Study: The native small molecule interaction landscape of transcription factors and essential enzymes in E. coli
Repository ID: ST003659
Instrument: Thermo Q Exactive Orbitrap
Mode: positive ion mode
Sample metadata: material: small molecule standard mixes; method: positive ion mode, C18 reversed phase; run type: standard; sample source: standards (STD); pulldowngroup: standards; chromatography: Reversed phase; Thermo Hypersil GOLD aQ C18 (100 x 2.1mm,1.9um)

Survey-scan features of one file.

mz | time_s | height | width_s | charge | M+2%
235.026 | 225 | 4.5e5 | 5 | - | -
253.075 | 225 | 4.4e5 | 5 | - | -
310.050 | 225 | 3.9e5 | 5 | - | -
348.968 | 226 | 4.8e5 | 6 | 1 | -
169.086 | 227 | 8.8e6 | 5 | 1 | -
363.053 | 228 | 1.7e6 | 5 | 1 | -
265.133 | 234 | 1.6e6 | 5 | 1 | -
323.058 | 234 | 4.6e5 | 5 | - | -
276.123 | 235 | 1.3e8 | 5 | 1 | 2
175.075 | 235 | 2.6e7 | 5 | 1 | -
359.021 | 235 | 2.0e7 | 5 | 1 | 2
157.065 | 235 | 1.3e7 | 5 | 1 | -
217.086 | 235 | 1.2e7 | 5 | 1 | 1
281.078 | 235 | 9.4e6 | 5 | 1 | 1
160.052 | 235 | 7.7e6 | 5 | 1 | -
343.049 | 235 | 3.2e6 | 5 | 1 | -
259.096 | 235 | 1.8e6 | 5 | 1 | -
377.031 | 235 | 1.3e6 | 4 | 1 | -
304.154 | 235 | 1.3e6 | 6 | 1 | -
357.026 | 235 | 1.3e6 | 5 | - | -
290.138 | 235 | 8.8e5 | 6 | 1 | -
174.067 | 235 | 6.2e5 | 5 | - | -
246.862 | 235 | 6.2e5 | 6 | - | -
391.047 | 235 | 6.0e5 | 4 | 1 | -
297.052 | 235 | 5.6e5 | 5 | - | -
317.011 | 235 | 5.3e5 | 5 | 1 | -
291.122 | 235 | 5.2e5 | 5 | 1 | -
215.701 | 235 | 5.0e5 | 5 | - | -
329.102 | 235 | 4.8e5 | 6 | 1 | -
386.045 | 235 | 4.7e5 | 5 | 1 | -
327.071 | 235 | 4.3e5 | 4 | 1 | 14
317.150 | 235 | 4.1e5 | 6 | 1 | -
158.154 | 237 | 1.4e6 | 6 | 1 | -
491.115 | 238 | 5.8e5 | 4 | 1 | -
251.037 | 239 | 1.3e7 | 5 | 1 | 2
411.126 | 239 | 7.7e6 | 4 | 1 | 3
233.026 | 239 | 6.1e6 | 4 | 1 | 5
265.052 | 239 | 3.7e6 | 5 | 1 | -
235.064 | 239 | 2.7e6 | 5 | 1 | -
217.054 | 239 | 1.5e6 | 4 | 1 | -
161.096 | 239 | 1.4e6 | 5 | 1 | -
378.956 | 239 | 1.4e6 | 5 | 1 | -
395.153 | 239 | 1.2e6 | 4 | - | -
511.051 | 239 | 1.1e6 | 4 | 1 | -
311.040 | 239 | 1.1e6 | 5 | 1 | -
249.041 | 239 | 8.3e5 | 5 | - | -
249.080 | 239 | 7.8e5 | 5 | 1 | -
187.020 | 239 | 6.9e5 | 4 | - | -
449.090 | 239 | 6.3e5 | 5 | 1 | -
201.089 | 239 | 6.3e5 | 5 | 1 | -
189.036 | 239 | 5.9e5 | 4 | - | -
269.003 | 239 | 5.6e5 | 5 | - | -
362.984 | 239 | 5.0e5 | 5 | 1 | -
409.130 | 239 | 4.8e5 | 4 | - | -
501.022 | 239 | 4.1e5 | 4 | - | -
264.045 | 239 | 4.0e5 | 5 | - | -
171.081 | 239 | 3.9e5 | 5 | - | -
311.186 | 250 | 9.8e6 | 4 | 1 | 2
554.224 | 250 | 7.9e6 | 5 | 1 | 9
333.168 | 250 | 2.5e6 | 4 | 1 | -
209.117 | 250 | 1.4e6 | 4 | 1 | -
255.123 | 250 | 1.0e6 | 4 | 1 | -
538.252 | 250 | 9.9e5 | 5 | 1 | -
237.112 | 250 | 8.8e5 | 4 | 1 | -
383.116 | 250 | 8.4e5 | 5 | 1 | -
293.175 | 250 | 7.7e5 | 5 | 1 | -
397.131 | 250 | 7.7e5 | 5 | 1 | -
464.284 | 251 | 1.6e7 | 5 | 1 | 4
277.180 | 251 | 1.1e6 | 5 | 1 | -
482.294 | 251 | 9.0e5 | 5 | 1 | -
522.288 | 251 | 7.2e5 | 4 | 1 | -
203.107 | 251 | 5.8e5 | 5 | - | -
381.136 | 251 | 5.7e5 | 6 | 1 | -
315.196 | 251 | 5.1e5 | 5 | 1 | 25
552.229 | 251 | 4.9e5 | 4 | 1 | -
161.096 | 251 | 4.6e5 | 5 | - | -
165.055 | 251 | 4.3e5 | 5 | - | -
329.103 | 254 | 8.9e5 | 4 | 1 | -
295.191 | 255 | 5.7e5 | 9 | 1 | -
265.180 | 256 | 4.7e5 | 6 | 1 | -
343.118 | 257 | 1.0e6 | 4 | 1 | -
415.212 | 259 | 1.1e6 | 6 | 1 | -
293.175 | 260 | 1.0e6 | 6 | 1 | -
195.102 | 260 | 4.6e5 | 7 | 1 | -
375.200 | 262 | 7.2e5 | 6 | 1 | -
325.202 | 264 | 7.7e5 | 6 | 1 | -
237.149 | 265 | 8.9e5 | 6 | 1 | -
387.194 | 265 | 4.7e5 | 6 | 1 | -
318.206 | 271 | 9.4e7 | 4 | 1 | 2
340.188 | 271 | 1.7e7 | 5 | 1 | 2
418.131 | 271 | 1.6e7 | 5 | 1 | 4
689.324 | 271 | 4.5e6 | 4 | 1 | 12
395.363 | 271 | 3.7e6 | 6 | 1 | 4
166.086 | 271 | 3.7e6 | 4 | 1 | -
390.136 | 271 | 1.5e6 | 5 | 1 | -
657.387 | 271 | 1.4e6 | 4 | 1 | -
300.196 | 271 | 1.1e6 | 4 | 1 | -
408.102 | 271 | 1.1e6 | 6 | 1 | 32
416.135 | 271 | 1.0e6 | 4 | 1 | -
536.066 | 271 | 8.8e5 | 4 | 1 | -
